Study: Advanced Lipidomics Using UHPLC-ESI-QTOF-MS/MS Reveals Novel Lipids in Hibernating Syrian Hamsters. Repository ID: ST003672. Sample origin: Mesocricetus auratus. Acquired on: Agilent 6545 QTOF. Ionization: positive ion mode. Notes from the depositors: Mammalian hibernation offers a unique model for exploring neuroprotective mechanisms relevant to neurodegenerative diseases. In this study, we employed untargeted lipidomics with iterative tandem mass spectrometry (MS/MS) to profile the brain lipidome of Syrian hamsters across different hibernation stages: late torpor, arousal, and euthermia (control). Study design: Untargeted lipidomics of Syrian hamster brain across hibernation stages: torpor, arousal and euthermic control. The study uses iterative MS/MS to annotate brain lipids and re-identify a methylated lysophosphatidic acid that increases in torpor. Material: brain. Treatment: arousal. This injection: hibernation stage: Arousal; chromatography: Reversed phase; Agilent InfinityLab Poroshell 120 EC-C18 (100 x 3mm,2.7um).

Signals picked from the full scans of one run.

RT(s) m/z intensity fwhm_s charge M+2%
618 810.681 7.2e3 11 1 19
619 752.558 4.4e3 16 - -
625 794.569 4.3e3 14 1 -
628 748.585 1.0e4 14 1 15
628 718.574 5.7e3 14 1 -
639 802.676 5.0e3 12 1 14
645 128.954 5.6e3 91 - -
647 744.589 5.0e3 15 1 -
649 774.601 2.1e4 17 1 -
650 774.541 4.0e3 12 1 -
651 752.558 1.8e4 13 1 13
652 720.590 1.1e4 15 1 12
659 776.559 7.4e4 11 1 -
660 798.540 1.4e4 12 1 -
660 820.522 7.2e3 12 1 -
663 836.618 7.4e3 14 1 -
663 812.615 7.3e3 13 1 13
666 770.604 5.9e3 14 1 -
667 1187.352 3.4e4 8 1 -
667 1147.326 2.2e4 8 1 61
667 1146.325 1.9e4 8 - -
668 746.606 8.0e4 12 1 10
668 778.574 5.9e4 11 1 11
668 800.555 1.2e4 12 1 20
669 822.538 5.5e3 12 1 20
670 702.543 2.3e4 11 1 -
670 724.524 6.4e3 10 1 -
671 1053.330 2.9e4 6 1 86
671 1012.303 1.9e4 7 1 91
674 794.612 6.2e4 8 1 11
674 772.627 2.8e4 9 1 14
674 754.619 1.9e4 8 1 14
675 794.570 1.6e4 7 1 17
675 838.632 4.8e3 9 1 21
676 830.682 1.1e4 8 1 16
677 696.649 1.2e4 11 1 13
678 820.628 6.7e4 6 1 11
678 786.612 2.5e4 6 1 -
678 798.645 1.7e4 7 1 13
678 772.523 1.6e4 8 1 -
678 856.698 1.6e4 5 1 15
678 780.634 1.2e4 7 1 15
678 395.305 5.6e3 11 1 10
678 409.320 5.1e3 10 1 -
678 423.336 4.4e3 8 - -
678 443.305 4.0e3 29 1 -
679 728.560 1.8e5 8 1 8
679 750.541 3.6e4 8 1 -
679 810.611 1.6e4 6 1 -
680 752.559 1.4e5 7 1 10
680 774.541 3.2e4 7 1 -
680 796.523 1.3e4 7 1 -
681 624.606 2.0e6 6 1 7
681 566.552 2.9e5 6 1 6
681 588.534 2.3e5 7 1 6
681 548.541 1.7e5 6 1 5
681 1154.076 2.0e4 5 1 25
681 604.506 1.4e4 7 1 13
682 394.352 3.9e3 421 - -
684 675.567 3.9e3 7 1 -
685 759.638 7.5e4 6 1 10
685 634.541 1.7e4 7 1 11
685 639.496 1.3e4 7 1 11
685 781.622 9.4e3 7 1 -
687 762.603 8.6e5 6 1 9
687 820.654 1.5e5 6 1 10
687 784.583 4.9e4 6 1 -
687 838.632 3.2e4 6 1 14
687 866.586 5.7e3 6 1 17
687 896.684 5.7e3 7 1 28
687 785.652 4.6e3 7 1 17
688 667.646 7.1e3 8 1 -
689 824.661 1.0e4 6 1 15
689 806.648 6.7e3 7 1 19
689 430.389 4.7e3 415 - -
690 701.582 9.4e3 5 1 14
690 770.570 3.8e3 6 1 -
691 660.556 3.2e4 6 1 9
691 665.512 2.3e4 5 1 10
691 778.617 2.3e4 5 1 -
691 754.575 1.2e4 14 1 -
691 756.634 1.1e4 6 1 15
691 814.688 1.1e4 5 1 -
691 681.485 6.4e3 6 1 19
692 796.586 4.3e4 5 1 13
692 804.628 1.2e4 10 1 -
692 818.567 1.1e4 5 1 -
692 828.692 8.6e3 4 1 -
692 840.703 6.9e3 5 1 -
692 854.638 6.0e3 5 1 -
692 782.650 5.5e3 5 1 28
692 720.554 4.8e3 6 - -
692 840.549 4.4e3 5 1 -
693 788.619 2.2e6 6 1 11
693 846.672 6.8e5 6 1 11
693 810.600 1.8e5 6 1 9
693 650.620 4.1e4 6 1 9
693 892.601 1.5e4 6 1 14
693 826.572 9.0e3 6 1 19
693 592.566 7.0e3 6 1 -
693 895.575 6.1e3 6 1 13
693 811.101 5.6e3 6 - -
693 614.548 5.5e3 6 1 -
693 568.335 5.4e3 7 1 -
693 574.554 4.2e3 6 1 17
695 814.633 1.2e5 5 1 11
695 872.685 2.6e4 5 1 13
695 836.614 8.8e3 5 1 -
696 796.627 5.1e4 5 1 -
696 774.645 2.6e4 5 1 21
696 758.222 2.5e4 5 1 52
696 799.248 2.2e4 5 1 57
696 391.284 6.2e3 52 1 -
696 811.675 5.5e3 9 - -
696 832.698 4.7e3 5 1 -
696 614.483 3.9e3 416 - -
697 746.570 6.5e4 5 1 10
697 768.551 1.7e4 5 1 12
697 739.569 8.2e3 5 1 -
697 790.535 7.7e3 5 1 -
697 444.379 5.1e3 63 - -
697 734.613 4.8e3 5 1 -
698 822.643 1.9e4 6 1 -
698 800.660 9.6e3 6 1 25
699 1262.373 1.0e5 4 1 69
699 1261.372 7.7e4 4 - -
699 1220.345 3.3e4 4 1 -
699 808.628 2.3e4 5 1 -
699 772.585 1.8e4 5 1 12
699 830.647 1.4e4 5 1 16
699 778.574 1.0e4 5 1 -
699 626.619 8.5e3 5 1 -
699 866.718 6.4e3 4 1 19
699 794.567 4.6e3 5 1 -
699 568.564 4.0e3 4 - -
699 449.338 3.8e3 56 - -
700 834.643 4.2e4 5 1 -
700 812.661 1.5e4 4 1 -
700 794.650 1.1e4 5 1 -
700 786.645 8.1e3 5 - -
700 768.636 6.3e3 5 1 25
700 870.713 3.9e3 5 1 -
701 830.707 9.2e3 3 - -
701 765.581 7.2e3 7 1 19
701 371.317 5.1e3 50 - -
701 852.689 4.3e3 5 1 -
702 1128.351 7.5e4 4 1 55
702 1127.350 6.6e4 4 - -
702 1086.323 3.3e4 4 1 103
702 761.650 7.3e3 5 1 -
703 623.620 3.3e4 5 1 9
703 758.649 7.6e3 5 1 -
703 781.633 7.1e3 4 - -
703 805.679 4.6e3 5 - -
703 848.659 4.4e3 4 - -
703 844.606 3.8e3 14 1 -
704 638.619 1.6e4 5 1 -
704 565.566 7.9e3 7 1 -
705 368.425 1.5e4 51 1 -
705 642.545 5.4e3 5 1 -
705 814.712 4.5e3 4 - -
706 806.606 9.9e3 7 1 31
706 776.620 6.4e3 5 1 -
707 548.504 1.7e5 5 1 7
707 780.591 1.0e5 4 1 12
707 802.572 3.1e4 5 1 16
707 475.414 1.6e4 5 1 -
707 824.554 1.5e4 5 1 -
707 589.530 1.2e4 6 1 10
707 668.561 8.5e3 5 1 -
707 482.405 7.0e3 447 - -
707 818.648 6.3e3 5 1 -
707 419.352 5.8e3 5 - -
707 673.518 4.6e3 5 - -
707 241.003 4.5e3 15 - -
707 746.605 3.8e3 5 1 -
709 1335.390 5.4e4 3 1 -
709 1295.364 2.7e4 3 1 77
709 1294.363 2.0e4 3 - -
709 802.634 8.7e3 4 1 -
709 704.558 5.7e3 4 - -
709 526.431 5.2e3 420 - -
709 570.457 4.0e3 417 - -
710 752.556 2.1e4 5 1 -
710 686.572 1.6e4 4 1 16
710 691.526 1.0e4 4 1 -
710 774.539 9.8e3 5 1 -
710 772.620 6.4e3 6 1 -
710 332.331 4.5e3 425 - -
710 326.378 4.2e3 437 1 -
711 730.575 7.7e4 5 1 10
711 526.519 8.3e3 8 1 -
711 798.640 7.8e3 4 1 -
711 644.561 7.0e3 7 - -
711 727.592 5.0e3 5 1 -
712 848.661 6.4e5 4 1 11
712 822.645 4.3e5 4 1 10
712 826.678 3.4e5 4 1 11
712 884.731 3.3e5 3 1 12
712 808.667 2.3e5 4 1 -
712 800.662 2.2e5 4 1 11
712 858.715 2.1e5 3 1 12
712 782.651 1.7e5 4 1 11
712 756.591 1.1e5 4 1 10
712 864.632 2.4e4 4 1 -
712 814.644 2.4e4 4 1 -
712 778.572 2.3e4 6 1 -
712 838.618 1.7e4 4 1 -
712 748.622 1.3e4 5 1 -
712 589.461 1.0e4 26 1 11
712 930.661 9.9e3 5 1 -
712 670.578 9.2e3 5 1 -
712 664.625 8.8e3 5 1 -
712 904.646 7.6e3 4 1 -
712 638.608 6.4e3 5 - -
712 620.596 5.6e3 8 - -
712 395.305 5.5e3 13 1 -
712 409.321 4.6e3 13 1 -
712 639.612 4.5e3 15 - -
712 755.616 4.4e3 13 - -
712 870.640 4.4e3 5 1 -
712 605.455 4.3e3 11 1 -
712 443.305 4.2e3 13 - -
712 423.336 4.1e3 13 - -
712 429.289 3.8e3 13 - -
712 711.602 3.8e3 5 1 -
712 946.655 3.8e3 5 1 -
713 1201.368 3.8e4 4 1 -
713 774.637 1.6e4 6 1 13
713 1160.341 1.6e4 4 1 108
713 640.588 1.4e4 23 1 13
713 881.565 4.6e3 13 1 33
714 873.267 7.4e4 3 1 64
714 832.240 3.1e4 3 1 65
714 617.511 1.1e4 4 - -
714 612.556 9.1e3 4 1 -
714 627.534 9.0e3 5 1 21
714 533.443 4.9e3 38 - -
714 577.519 4.6e3 4 - -
714 582.564 4.3e3 17 - -
715 652.636 2.2e5 4 1 8
715 662.573 1.7e5 4 1 9
715 667.528 1.0e5 4 1 8
715 1410.410 4.8e4 3 1 82
715 594.582 4.4e4 4 1 11
715 1409.408 3.1e4 3 - -
715 576.571 2.4e4 4 1 -
715 683.501 2.4e4 4 1 13
715 616.564 2.2e4 4 - -
715 645.546 1.4e4 4 - -
715 782.606 1.3e4 4 1 -
715 703.598 1.1e4 4 1 -
715 515.413 8.6e3 35 - -
715 156.138 8.0e3 401 - -
715 464.358 6.6e3 434 1 -
715 438.379 6.3e3 435 - -
715 341.305 6.3e3 4 - -
715 522.597 5.3e3 19 1 -
715 804.587 4.5e3 5 1 -
716 832.665 2.8e5 4 1 11
716 810.683 1.5e5 4 1 12
716 868.735 8.5e4 5 1 14
716 806.648 2.7e4 3 1 -
716 792.670 2.1e4 4 1 -
716 678.650 1.9e4 5 1 -
716 785.667 9.5e3 5 1 -
716 638.572 6.1e3 5 1 -
716 643.526 4.7e3 5 - -
717 813.685 8.3e4 4 - -
717 113.107 2.1e4 389 - -
717 787.669 1.2e4 5 1 17
717 141.139 1.1e4 378 - -
717 581.561 1.1e4 13 - -
717 842.718 9.4e3 4 1 -
718 850.674 6.1e4 6 1 14
718 704.666 5.1e4 4 1 10
718 828.692 4.9e4 5 1 15
718 790.631 2.1e4 5 1 -
718 127.123 1.2e4 383 - -
718 695.676 6.8e3 4 - -
719 824.660 4.0e5 4 1 -
719 802.678 3.4e5 4 1 11
719 860.730 6.8e4 4 1 12
719 816.649 4.7e4 5 1 11
719 1275.386 2.7e4 3 1 -
719 1484.427 2.2e4 3 1 94
719 668.619 2.1e4 18 1 12
719 840.634 2.0e4 4 - -
719 862.674 1.8e4 4 1 -
719 640.622 1.6e4 4 1 -
719 1483.426 1.5e4 3 - -
719 874.702 1.3e4 5 1 -
719 886.745 1.1e4 4 1 -
719 906.661 1.1e4 4 1 -
719 840.692 9.9e3 4 1 -
719 822.681 6.7e3 4 1 -
719 767.601 6.1e3 4 - -
719 800.616 6.1e3 4 1 -
719 774.601 5.1e3 4 1 -
719 550.628 4.4e3 25 1 -
719 846.640 4.4e3 4 - -
719 922.653 4.4e3 4 1 -
719 155.154 3.9e3 379 - -
719 866.655 3.7e3 6 - -
719 575.469 3.7e3 26 - -
720 721.508 2.8e5 22 1 8
720 836.660 1.8e5 4 1 11
720 814.682 7.2e4 6 1 -
720 796.666 5.3e4 4 1 13
720 872.730 2.9e4 4 1 -
720 842.662 1.9e4 5 1 15
720 918.662 5.8e3 4 - -
720 853.635 4.9e3 4 - -
720 900.716 4.6e3 4 1 -
721 696.649 8.3e3 22 1 -
721 808.622 7.3e3 5 - -
722 834.680 3.7e4 4 1 -
722 812.697 2.1e4 4 - -
722 808.664 1.8e4 4 - -
722 786.681 1.2e4 3 1 -
722 764.573 7.1e3 30 - -
722 844.733 4.7e3 6 - -
723 663.454 9.2e4 23 1 9
723 947.286 8.0e4 4 1 76
723 906.259 2.3e4 4 1 77
723 532.439 1.4e4 34 - -
723 1558.445 1.0e4 3 1 104
723 846.679 6.7e3 3 1 -
723 1557.445 6.0e3 3 - -
723 537.395 5.5e3 21 - -
723 685.435 5.4e3 13 1 -
723 865.722 3.8e3 8 1 -
724 1349.405 1.6e4 3 1 -
724 815.699 1.3e4 4 - -
724 692.666 7.8e3 6 1 16
724 820.663 7.0e3 4 - -
724 666.645 6.4e3 6 - -
724 667.645 5.1e3 24 - -
725 672.592 5.7e3 5 1 -
725 789.683 3.8e3 5 1 -
726 838.675 7.4e4 4 1 12
726 816.693 5.2e4 4 1 12
726 651.651 1.6e4 4 1 -
726 874.744 6.8e3 4 - -
726 833.700 6.7e3 7 1 -
726 854.648 5.2e3 3 - -
726 593.597 5.0e3 8 1 -
727 850.676 3.6e5 4 1 11
727 828.693 1.2e5 4 1 12
727 810.682 9.6e4 6 1 -
727 886.745 5.1e4 3 1 14
727 758.606 3.7e4 5 1 11
727 866.648 2.0e4 4 1 21
727 780.587 1.2e4 5 1 14
727 876.689 8.8e3 4 1 -
727 932.677 8.6e3 4 1 -
727 802.569 5.7e3 5 1 -
727 872.655 4.4e3 4 - -
727 937.739 4.0e3 4 1 -
727 948.671 4.0e3 4 - -
728 573.466 3.7e4 26 1 -
728 784.622 1.4e4 4 1 13
728 806.603 5.4e3 5 1 -
729 1424.424 1.2e4 3 1 86
729 1423.423 8.3e3 3 - -
729 619.527 5.6e3 4 1 -
730 647.459 9.2e4 4 1 9
730 554.550 2.3e4 7 1 8
730 645.542 7.0e3 4 1 -
731 834.680 4.0e4 3 1 -
731 812.696 1.8e4 5 1 17
731 870.750 7.3e3 7 1 -
731 661.517 4.3e3 4 - -
732 706.683 2.5e5 4 1 9
732 1021.305 4.9e4 4 1 86
732 648.629 3.8e4 4 1 9
732 670.611 2.9e4 4 1 -
732 630.618 1.7e4 4 1 -
732 680.666 1.7e4 5 1 11
732 980.277 1.4e4 4 1 89
732 686.584 5.4e3 4 - -
733 609.593 1.2e4 18 1 13
734 852.691 1.3e5 4 1 11
734 830.708 6.9e4 4 1 13
734 868.663 1.1e4 4 1 -
734 888.760 6.4e3 4 - -
734 1498.442 5.2e3 3 - -
734 668.651 4.7e3 4 - -
734 934.692 4.2e3 3 - -
735 864.690 8.3e3 4 1 -
735 878.817 8.2e3 5 1 21
735 795.632 4.1e3 4 - -
737 815.705 5.6e3 6 1 -
738 836.695 1.4e4 4 - -
738 628.375 1.0e4 5 1 -
738 814.712 7.5e3 4 - -
738 844.679 5.5e3 7 1 20
738 872.765 4.0e3 4 1 -
739 1095.323 3.1e4 4 1 103
739 708.697 7.4e3 4 1 -
